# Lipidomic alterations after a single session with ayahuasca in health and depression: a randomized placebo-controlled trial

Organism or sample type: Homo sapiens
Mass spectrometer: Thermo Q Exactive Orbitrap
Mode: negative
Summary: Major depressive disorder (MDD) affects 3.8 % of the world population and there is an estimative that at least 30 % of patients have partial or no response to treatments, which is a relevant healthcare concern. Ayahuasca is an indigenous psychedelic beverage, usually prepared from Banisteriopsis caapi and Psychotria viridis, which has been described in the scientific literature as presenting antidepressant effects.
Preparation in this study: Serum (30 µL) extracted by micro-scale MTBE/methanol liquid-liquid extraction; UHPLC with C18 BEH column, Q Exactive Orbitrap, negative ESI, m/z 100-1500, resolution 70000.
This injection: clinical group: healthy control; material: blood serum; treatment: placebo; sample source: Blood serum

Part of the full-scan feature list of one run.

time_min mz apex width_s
0.48 394.8632 1.3e5 16
0.48 610.7899 1.1e5 20
0.48 298.9659 1.0e5 19
0.48 453.8721 7.3e4 14
0.49 628.7464 3.0e5 24
0.49 125.9001 1.8e5 12
0.49 688.7127 1.3e5 16
0.49 230.9346 1.2e5 15
0.49 548.8624 8.2e4 7
0.49 296.9199 8.1e4 15
0.49 182.9498 8.1e4 10
0.49 276.9684 7.7e4 14
0.49 467.2865 7.5e4 30
0.50 572.8052 1.9e5 29
0.50 551.7686 1.5e5 25
0.50 625.8397 9.0e4 10
0.53 547.8629 2.5e5 12
0.53 435.8609 1.6e5 21
0.53 394.9032 1.0e5 15
0.53 766.6902 8.6e4 20
0.53 529.8522 8.6e4 9
0.54 451.8749 2.6e5 14
0.54 629.7457 1.5e5 20
0.54 254.9065 8.2e4 12
0.54 410.8167 7.6e4 4
0.54 232.9139 7.5e4 4
0.55 433.9552 1.6e5 18
0.55 190.8946 1.4e5 19
0.55 378.9406 1.1e5 16
0.55 175.0975 7.9e4 12
0.55 113.0244 7.4e4 10
0.59 278.0006 4.2e5 17
0.59 307.9931 3.6e5 15
0.59 122.0329 9.1e4 18
0.60 546.2590 2.4e5 10
0.60 519.2403 1.5e5 6
0.60 141.0107 1.5e5 14
0.60 458.0099 1.4e5 13
0.60 489.2476 9.3e4 19
0.60 530.0490 7.9e4 7
0.60 221.8004 7.7e4 11
0.61 385.9706 1.7e5 17
0.61 452.0721 1.0e5 23
0.63 130.9921 2.5e5 11
0.63 125.8999 1.6e5 10
0.65 332.8838 1.1e5 20
0.65 194.9398 8.4e4 12
0.66 617.7369 4.6e5 6
0.66 696.7719 2.3e5 4
0.66 302.0101 1.2e5 5
0.66 451.2916 1.0e5 39
0.66 802.6813 1.0e5 3
0.66 205.9891 9.2e4 5
0.66 282.9481 8.7e4 17
0.68 238.0775 3.6e5 5
0.68 653.2656 1.4e5 5
0.68 470.6684 1.3e5 6
0.68 246.0748 1.3e5 4
0.68 405.2858 9.3e4 26
0.69 209.9690 3.5e5 11
0.69 141.0110 2.1e5 10
0.69 414.8866 2.0e5 10
0.69 336.9095 1.3e5 9
0.69 255.9604 1.2e5 12
0.69 172.9501 9.4e4 4
0.69 256.9579 7.8e4 13
0.70 396.9305 2.7e5 7
0.70 474.8537 1.7e5 13
0.70 523.7256 1.5e5 4
0.70 336.9641 1.4e5 9
0.70 147.9629 9.6e4 5
0.71 305.0231 2.9e5 6
0.71 254.6230 1.5e5 5
0.71 390.3122 7.6e4 19
0.72 290.9057 4.4e5 3
0.72 290.8835 1.1e5 5
0.74 425.0531 3.7e5 6
0.74 165.0054 3.6e5 6
0.74 171.0200 1.0e5 62
0.74 112.9993 9.6e4 4
0.75 191.0198 5.0e5 4
0.75 136.8631 4.8e5 6
0.75 129.0193 3.9e5 5
0.75 181.0003 3.7e5 5
0.75 133.9917 3.3e5 5
0.75 171.8317 3.2e5 5
0.75 140.9864 2.8e5 5
0.75 115.0037 2.5e5 4
0.75 254.9818 2.4e5 3
0.75 135.8947 2.4e5 5
0.75 251.9808 1.9e5 6
0.75 194.9555 1.6e5 5
0.75 376.7904 1.6e5 4
0.75 199.0111 1.5e5 4
0.75 160.8419 1.5e5 4
0.75 279.9179 1.5e5 4
0.75 387.1659 1.4e5 6
0.75 189.0768 1.4e5 5
0.75 191.0561 1.4e5 7
0.75 275.1137 1.4e5 7
